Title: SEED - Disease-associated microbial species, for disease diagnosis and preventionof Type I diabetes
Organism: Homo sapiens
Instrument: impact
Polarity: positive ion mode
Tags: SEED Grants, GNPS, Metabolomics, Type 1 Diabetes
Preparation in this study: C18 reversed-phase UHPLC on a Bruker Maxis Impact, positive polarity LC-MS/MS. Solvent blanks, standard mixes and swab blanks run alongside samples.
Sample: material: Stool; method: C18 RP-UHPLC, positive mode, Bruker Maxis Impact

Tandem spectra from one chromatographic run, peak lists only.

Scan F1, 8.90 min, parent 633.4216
strong (>30%): 633.4200
medium (5-30%): 226.9520 630.4355 631.4250
weak (<5%): 101.0608 163.1497 317.1757 333.1208 333.2088 343.1074 345.1162 353.2392 429.2926 608.0418 608.3817 608.7105 630.3461 630.9300 631.3608 631.5519

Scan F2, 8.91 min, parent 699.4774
strong (>30%): 699.4782
weak (<5%): 117.0908 175.1337 226.9501 261.1105 306.2781 311.2934 313.1982 337.1028 349.1855 389.2505 401.2271 447.2919 459.3215 460.3258 505.3331 696.0917 696.4369 696.7705 697.1149 697.4685 697.9647

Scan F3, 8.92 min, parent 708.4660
strong (>30%): 708.4641
medium (5-30%): 365.1364 366.1361 705.4561 706.4664
weak (<5%): 144.0799 166.0894 337.1086 338.1139 365.0632 597.4165 640.4343 661.4580 662.4573 670.9631 704.4997 705.4003 705.9195 705.9568 706.8775

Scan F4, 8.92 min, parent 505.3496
strong (>30%): 505.3498
medium (5-30%): 461.3345 463.3213 463.3510 502.3515 502.8488 503.3151 503.3626
weak (<5%): 502.4121

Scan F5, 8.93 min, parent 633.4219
strong (>30%): 633.4215
medium (5-30%): 226.9506 630.4588 631.3588 631.4184
weak (<5%): 158.9614 291.1235 331.1004 333.1210 345.1241 608.0420 608.3765 630.0636

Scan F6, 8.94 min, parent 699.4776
strong (>30%): 699.4778
weak (<5%): 117.0917 175.1344 389.2499 447.2931 664.4406 664.9428 696.4475 697.4579 697.4853

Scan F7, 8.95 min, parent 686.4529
strong (>30%): 686.4522
medium (5-30%): 117.0926 389.2520 505.3351
weak (<5%): 81.0321 115.0785 157.1215 175.1348 313.1982 331.2106 371.2392 429.2838 447.2921 479.2671 497.2805 563.3826 621.4238 677.4473 679.4651 683.4052 683.7700 684.4413

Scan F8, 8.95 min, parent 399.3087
strong (>30%): 399.3079
medium (5-30%): 121.1012 175.1133 365.3141 383.3289
weak (<5%): 95.0880 243.1766 291.2762

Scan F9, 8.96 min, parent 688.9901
strong (>30%): 686.4509 686.9540 687.4562
medium (5-30%): 117.0917 175.1341 389.2532 447.2929 505.3341 621.4267
weak (<5%): 157.1036 233.1758 255.1571 313.1978 331.2099 448.2938 563.3743 564.3820 655.9368 679.4655 680.4620 685.4471 685.9438

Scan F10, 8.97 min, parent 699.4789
strong (>30%): 699.4783
weak (<5%): 117.0911 175.1336 306.2805 389.2513 447.2947 505.3345 664.4435 664.9431

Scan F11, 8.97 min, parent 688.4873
strong (>30%): 686.4528 686.9536
medium (5-30%): 117.0925 175.1319 389.2497 447.2943 505.3360 563.3787 685.4503
weak (<5%): 157.1028 186.1244 233.1760 313.2021 331.2060 371.2423 448.2990 506.3432 564.3787 621.4268 622.4164 655.4292 679.4590

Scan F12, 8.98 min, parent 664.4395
strong (>30%): 664.4390
medium (5-30%): 597.4155 661.4652
weak (<5%): 89.0605 133.0864 188.1048 333.1848 365.1421 524.5075 525.5096 598.4135 619.3937 660.4827 661.3516 661.4012 661.9078 662.4216 662.4581 662.5573 662.8973 662.9381

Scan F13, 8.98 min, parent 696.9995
strong (>30%): 117.0923 175.1333 186.1234 331.2075 389.2533 447.2915 505.3340 563.3778 621.4199 637.3691 664.4377 664.9372 679.4604 693.4564 694.4543 695.4657
medium (5-30%): 157.1033 233.1755 564.3781 638.3695 665.4472 680.4591

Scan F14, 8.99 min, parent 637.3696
strong (>30%): 637.3677
medium (5-30%): 634.4300 635.4481 635.4944
weak (<5%): 104.9946 116.9927 132.9866 133.0860 158.9642 221.0025 226.9509 325.2018 337.1018 371.0741 519.3592 533.3654 617.4697 633.9232 634.7359 634.9238 635.0568 635.1346

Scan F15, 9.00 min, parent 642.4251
strong (>30%): 642.4258
medium (5-30%): 325.1998 639.3809
weak (<5%): 87.0457 133.0854 166.0932 177.1125 317.1724 326.2017 337.1026 338.1138 359.2087 573.3732 620.0634 639.4522 639.8973 640.3715 640.4352 640.4714 640.5253

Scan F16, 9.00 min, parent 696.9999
strong (>30%): 117.0916 157.1047 175.1324 186.1253 233.1760 313.2010 331.2107 389.2504 447.2933 505.3363 563.3770 621.4230 637.3686 664.4385 664.9417 679.4632 693.4541 694.4595 695.4661
medium (5-30%): 371.2419 506.3394 638.3730

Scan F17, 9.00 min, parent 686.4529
strong (>30%): 686.4524
medium (5-30%): 117.0918 175.1352 233.1767 331.2091 389.2516 447.2941 505.3361 563.3757 621.4193 679.4612 683.4385
weak (<5%): 99.0817 157.1024 157.1219 313.1995 448.2943 506.3368 620.4090 622.4274 683.9066 684.4810

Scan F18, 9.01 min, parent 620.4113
strong (>30%): 540.0060 620.4128
medium (5-30%): 393.9699 413.9771 455.9877 475.9953 477.9909 558.0166 617.4738
weak (<5%): 177.1142 331.9549 351.9584 373.9587 395.9691 415.9731 457.9796 478.9906 541.0104 559.0193 617.3536 618.4166 618.4783

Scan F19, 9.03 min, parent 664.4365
strong (>30%): 662.4398 664.4393
medium (5-30%): 661.3981 661.4473
weak (<5%): 133.0864 166.0931 177.1143 325.1982 365.1334 597.3986 661.8976

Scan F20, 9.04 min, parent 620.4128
strong (>30%): 540.0057 620.4127
medium (5-30%): 331.9546 353.9565 393.9705 413.9764 415.9738 455.9858 475.9931 477.9897 541.0061 558.0161 617.4717
weak (<5%): 89.0607 289.9392 291.9370 351.9605 395.9655 457.9836 617.3658 618.4063 618.4606

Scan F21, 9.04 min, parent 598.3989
strong (>30%): 598.3996
weak (<5%): 90.9798 133.0866 166.0948 177.1125 264.2669 298.3089 316.2021 337.1031 345.1810 470.2698 595.3593 595.4319 596.3652 596.4348 596.5071

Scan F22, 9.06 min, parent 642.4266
strong (>30%): 642.4226
medium (5-30%): 317.1743 325.1999 337.1055 639.4028 640.4244
weak (<5%): 97.1019 133.0878 326.2039 573.3672 574.3790 639.7446 639.8921 640.0677

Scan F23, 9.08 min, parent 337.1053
strong (>30%): 337.1054
medium (5-30%): 298.3082 335.1820

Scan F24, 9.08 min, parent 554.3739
strong (>30%): 551.3924 554.3730
medium (5-30%): 551.3265 552.3281 552.3948
weak (<5%): 95.0880 119.0873 133.0839 133.1017 145.0995 157.0936 166.0928 175.1501 187.1458 197.1364 211.0964 221.1369 341.3024 551.2665 551.6404 552.2604 552.4983

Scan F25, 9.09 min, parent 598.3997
strong (>30%): 598.3987
medium (5-30%): 595.4232
weak (<5%): 89.0623 133.0852 144.0765 177.1117 221.1474 316.2026 318.2150 337.1121 470.2583 595.3073 595.3606 595.8560 596.3633 596.4420

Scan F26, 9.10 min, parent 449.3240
strong (>30%): 447.3231
medium (5-30%): 167.0720 187.0388 449.3282
weak (<5%): 164.1259 446.3718 447.2267 447.4287

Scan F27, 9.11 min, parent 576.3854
strong (>30%): 576.3866
medium (5-30%): 337.1061 573.3724
weak (<5%): 89.0635 133.1028 145.1004 177.1099 233.0772 261.1056 279.2288 289.1001 303.2360 305.2492 319.1494 557.4537 559.4689 573.4500 573.8549 574.3792

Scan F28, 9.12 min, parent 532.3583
strong (>30%): 532.3604
medium (5-30%): 529.3841
weak (<5%): 227.1285 511.3939

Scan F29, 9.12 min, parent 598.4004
strong (>30%): 595.3813 598.4038
medium (5-30%): 247.1332 316.2030 318.2197 319.2237 345.1754 595.4346 595.7170 596.0447 596.3406 596.3885 596.4338 596.5888

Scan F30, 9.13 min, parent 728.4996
strong (>30%): 728.4986
weak (<5%): 117.0915 175.1328 186.1252 389.2513 447.2920 599.4263 621.4161 679.4648 724.9699 725.4695 725.9722 726.4771

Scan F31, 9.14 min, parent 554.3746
strong (>30%): 554.3717
medium (5-30%): 551.3927 552.3950
weak (<5%): 89.0605 107.0884 119.0865 133.1033 145.1037 161.1331 175.1524 183.1162 551.3080 551.4665 551.6360 552.3249 552.5045 552.5391

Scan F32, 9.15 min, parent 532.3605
strong (>30%): 532.3596
weak (<5%): 529.3756 530.4261

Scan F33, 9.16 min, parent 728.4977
strong (>30%): 728.4990
weak (<5%): 117.0917 186.1245 389.2499 447.2925 505.3318 563.3772 724.9721 725.4736

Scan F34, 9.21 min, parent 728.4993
strong (>30%): 728.4988
weak (<5%): 175.1332 337.1044 389.2516 447.2935 505.3322 563.3791 621.4161

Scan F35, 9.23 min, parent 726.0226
strong (>30%): 117.0911 157.1040 175.1320 186.1251 337.1040 389.2509 390.2534 447.2938 505.3358 506.3342 563.3780 621.4228 679.4623 723.3950 723.5055 724.3917 724.4701
medium (5-30%): 115.0766 233.1756 313.1958 331.2074 448.2966

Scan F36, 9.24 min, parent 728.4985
strong (>30%): 728.4985
weak (<5%): 337.1032 389.2519 447.2922 505.3322

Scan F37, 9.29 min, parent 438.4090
strong (>30%): 438.4105
medium (5-30%): 436.3947
weak (<5%): 150.1290 162.1250 435.2736

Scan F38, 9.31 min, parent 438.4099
strong (>30%): 438.4097
medium (5-30%): 436.3921
weak (<5%): 150.1255

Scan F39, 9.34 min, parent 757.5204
strong (>30%): 757.5202
weak (<5%): 117.0918 175.1340 389.2509 445.2333 447.2922 505.3423 563.3757 754.4995 755.4968 755.5314

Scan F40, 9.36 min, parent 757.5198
strong (>30%): 757.5199
weak (<5%): 175.1336 389.2509 447.2900 505.3366 621.4182 679.4559 737.5020 754.4933 755.5018

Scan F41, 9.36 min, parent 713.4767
strong (>30%): 713.4770
weak (<5%): 209.1332 262.2512 319.2437 337.2547 399.2153 412.2865 413.2897 414.3081 690.4711 690.9805 691.4836 692.5627 693.5688 696.5966 709.9676 710.3998 710.4425 710.5283 711.4370 711.5289 711.9341

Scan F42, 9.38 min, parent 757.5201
strong (>30%): 757.5207
weak (<5%): 186.1255 389.2513 447.2947 505.3344 563.3758 621.4151

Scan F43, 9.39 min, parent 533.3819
strong (>30%): 533.3821
medium (5-30%): 531.3836
weak (<5%): 158.9629 249.1107 513.0072 530.3631

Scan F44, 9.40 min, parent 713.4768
strong (>30%): 713.4762
medium (5-30%): 262.2545 516.4807 534.4896 692.5694 710.4685 711.4821 711.5357
weak (<5%): 87.0456 245.2272 263.2577 264.2703 280.2634 337.2543 399.2104 643.4305 690.9749 693.5527 696.5979 710.4168 711.4232 711.9202

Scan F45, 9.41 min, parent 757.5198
strong (>30%): 757.5200
weak (<5%): 117.0916 175.1331 389.2503 447.2918 505.3327 563.3759 621.4172

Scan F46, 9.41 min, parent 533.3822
strong (>30%): 533.3807
medium (5-30%): 531.3866
weak (<5%): 158.9673 249.1075 251.1251 262.2519 530.3484

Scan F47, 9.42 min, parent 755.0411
strong (>30%): 117.0909 157.1034 175.1339 186.1252 233.1751 313.1975 331.2097 389.2504 447.2917 505.3337 563.3752 621.4151 679.4628 680.4587 737.5014 751.5078 752.4839 752.5349 753.4830
medium (5-30%): 157.1225 448.2967 506.3344

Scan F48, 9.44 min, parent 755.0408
strong (>30%): 117.0914 157.1040 175.1345 186.1245 389.2487 447.2935 505.3338 563.3754 564.3782 621.4175 679.4620 752.5282 753.4875
medium (5-30%): 157.1238 215.1443 233.1761 313.1975 331.2133 503.3174 506.3433 737.5001 751.5121

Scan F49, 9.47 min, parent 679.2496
strong (>30%): 337.1049 365.1363
medium (5-30%): 338.1068 366.1383 677.4624
weak (<5%): 367.1440 538.5186 676.4656

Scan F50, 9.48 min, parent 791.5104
strong (>30%): 757.5202 758.0215 758.5226
medium (5-30%): 756.5128 757.0060 759.0261 787.5457 788.0410 788.5329 789.5555
weak (<5%): 365.1351 477.3576 720.5500 748.5173 759.5322 789.5096

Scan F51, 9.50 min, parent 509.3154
strong (>30%): 142.9399 509.3160
medium (5-30%): 121.1022 506.3997 506.5635 507.3292 507.4103

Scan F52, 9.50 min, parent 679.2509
strong (>30%): 337.1057 365.1368
medium (5-30%): 338.1102 366.1376 677.4678
weak (<5%): 184.0735 367.1486 676.4639

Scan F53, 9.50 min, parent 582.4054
strong (>30%): 582.4047
medium (5-30%): 164.9220 579.4221 580.4233
weak (<5%): 142.9393 158.9655 226.9518 240.9190 280.9116 308.9013 330.8873 337.1020 400.8434 580.0443

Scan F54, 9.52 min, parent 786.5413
strong (>30%): 786.5411
weak (<5%): 164.9224 175.1346 186.1247 232.9112 233.1790 337.1012 365.1338 389.2462 445.2314 447.3003 505.3347 563.3757 621.4056 679.4669 717.4999 757.5206 758.0227 783.5448 783.5927 784.5400 784.5840

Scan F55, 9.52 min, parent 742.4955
strong (>30%): 742.4970
medium (5-30%): 739.5643
weak (<5%): 117.0907 157.1222 233.1733 261.1724 291.2221 331.2073 389.2492 447.2933 505.3372 621.4169 679.4592 717.4718 719.4889 719.9915 720.5133 737.4966 738.5430 739.5150 740.4843 740.5626

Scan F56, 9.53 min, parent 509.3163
strong (>30%): 142.9385 509.3145
medium (5-30%): 142.9089 506.4023 506.5709 507.3057 507.3342 507.4118

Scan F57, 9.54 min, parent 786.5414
strong (>30%): 786.5410
weak (<5%): 117.0924 186.1253 389.2516 447.2936 505.3347 563.3765 717.5021 783.5933

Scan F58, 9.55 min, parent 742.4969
strong (>30%): 742.4953
medium (5-30%): 739.5562 740.5635
weak (<5%): 87.0425 117.0912 157.1246 158.9658 337.1056 359.2058 427.3223 447.2934 621.4220 623.4049 717.4778 718.1479 718.4763 719.4987 719.9987 720.5033 738.5076 738.5487 739.4390

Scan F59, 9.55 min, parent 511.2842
strong (>30%): 142.9393 508.5843 509.5849
medium (5-30%): 142.9093 509.3153 509.4043
weak (<5%): 144.9399 508.4191

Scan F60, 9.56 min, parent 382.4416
strong (>30%): 382.4415
weak (<5%): 382.3683

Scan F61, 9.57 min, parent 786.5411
strong (>30%): 786.5414
weak (<5%): 117.0921 389.2510 447.2937 505.3348 563.3721 621.4213 679.4590

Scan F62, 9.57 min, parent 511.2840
strong (>30%): 142.9389 508.5838 509.5828
weak (<5%): 158.9674 160.9518 240.9144 509.2778 509.3144 509.4312

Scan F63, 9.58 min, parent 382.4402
strong (>30%): 382.4414
weak (<5%): 381.1351
